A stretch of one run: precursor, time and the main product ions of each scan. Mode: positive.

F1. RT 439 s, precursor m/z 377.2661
dominant [>50%]: m/z 377.2641
minor [<15%]: m/z 195.1188; 375.2366; 91.0535; 115.0714; 147.1147; 245.2362; 181.1256; 341.2398; 191.1800

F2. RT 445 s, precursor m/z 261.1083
dominant [>50%]: m/z 261.1081
minor [<15%]: m/z 207.1400; 91.0503; 209.1159; 227.1695; 97.1021; 177.0528; 133.1027; 183.1000; 151.1086

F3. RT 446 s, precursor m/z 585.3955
dominant [>50%]: m/z 585.3964
minor [<15%]: m/z 371.2274; 133.0867; 177.1103; 583.4108; 372.2285; 503.5691; 567.4230; 327.2104; 582.3833

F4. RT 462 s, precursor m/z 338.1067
dominant [>50%]: m/z 338.1064
minor [<15%]: m/z 319.1955; 249.1119; 145.0860; 319.2925; 196.1696; 99.1139; 133.0863; 319.1471; 107.0677

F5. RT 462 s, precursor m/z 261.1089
dominant [>50%]: m/z 261.1106
intermediate [15-50%]: m/z 245.2245; 113.0637
minor [<15%]: m/z 195.1396; 169.0814; 99.0804; 207.1251; 227.1310; 101.0949; 119.0854

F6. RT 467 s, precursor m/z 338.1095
dominant [>50%]: m/z 338.1084
minor [<15%]: m/z 219.1377; 336.1772; 205.1232; 121.0978; 279.1342; 232.1234; 137.0948; 283.2618; 125.1279

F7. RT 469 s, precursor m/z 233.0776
dominant [>50%]: m/z 233.0786
minor [<15%]: m/z 101.0208; 179.1027; 107.9666; 217.1389; 197.1119; 217.1081; 215.1174

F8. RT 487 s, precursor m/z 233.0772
dominant [>50%]: m/z 233.0774
minor [<15%]: m/z 109.0998; 217.1007; 218.1150; 199.0971; 151.0692; 111.0417; 175.0796; 215.0843; 197.1114

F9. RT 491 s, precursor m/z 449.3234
dominant [>50%]: m/z 449.3242
minor [<15%]: m/z 447.2915; 447.3458; 183.1020; 178.0832; 241.1167; 87.0424; 384.7148; 227.1856; 167.1030

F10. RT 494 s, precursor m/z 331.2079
dominant [>50%]: m/z 331.2080; 149.0592
minor [<15%]: m/z 329.1900; 131.0870; 150.0608; 312.1896; 277.2129; 107.0891; 289.1290; 117.0691

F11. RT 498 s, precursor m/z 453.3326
dominant [>50%]: m/z 453.3302
minor [<15%]: m/z 451.3527; 451.2874; 121.1019; 202.1687; 219.2082; 417.3669; 215.1803; 391.3360; 177.1638

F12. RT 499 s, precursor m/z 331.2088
dominant [>50%]: m/z 331.2081
intermediate [15-50%]: m/z 149.0583; 329.1919
minor [<15%]: m/z 89.0576; 105.0318; 150.0539; 113.0253; 329.2314; 240.2641; 313.2817

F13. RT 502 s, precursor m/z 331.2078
dominant [>50%]: m/z 331.2099
intermediate [15-50%]: m/z 149.0580
minor [<15%]: m/z 329.2025; 313.2991; 315.1435; 226.1517; 97.0982; 188.9804; 216.9258; 112.1167

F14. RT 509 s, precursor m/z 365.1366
dominant [>50%]: m/z 365.1368
minor [<15%]: m/z 202.0974; 363.2112; 363.2559; 109.1002; 99.0798; 346.1748; 157.1095; 277.1797; 226.9467

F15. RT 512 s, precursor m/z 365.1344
dominant [>50%]: m/z 365.1358
minor [<15%]: m/z 363.2068; 347.3191; 363.2813; 115.0764; 347.2259; 157.1176; 149.0419; 183.1068; 291.1678

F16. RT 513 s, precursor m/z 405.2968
dominant [>50%]: m/z 405.2965
minor [<15%]: m/z 390.3490; 351.9005; 201.0808; 331.2024; 368.1998; 389.3363; 176.1507; 284.9589; 139.1466

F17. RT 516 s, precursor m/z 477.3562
dominant [>50%]: m/z 477.3574
minor [<15%]: m/z 475.3356; 311.2927; 423.3572; 475.2886; 194.1078; 175.0277; 219.0963; 275.2419; 405.3668

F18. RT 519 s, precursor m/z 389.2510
dominant [>50%]: m/z 389.2495
minor [<15%]: m/z 387.2346; 387.1865; 371.2326; 387.2808; 313.2126; 126.0993; 331.2221; 149.0254; 280.0221

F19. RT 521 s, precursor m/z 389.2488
dominant [>50%]: m/z 389.2514
minor [<15%]: m/z 387.2325; 387.2790; 153.0845; 331.2084; 130.1621; 320.9591; 329.1771; 371.2255; 255.2323

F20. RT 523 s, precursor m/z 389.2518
dominant [>50%]: m/z 389.2523; 149.0223
intermediate [15-50%]: m/z 167.0317
minor [<15%]: m/z 387.2375; 150.0257; 387.2702; 256.1391; 279.1604; 190.0952; 191.1424

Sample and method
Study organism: Homo sapiens
Mass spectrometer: maXis
Preparation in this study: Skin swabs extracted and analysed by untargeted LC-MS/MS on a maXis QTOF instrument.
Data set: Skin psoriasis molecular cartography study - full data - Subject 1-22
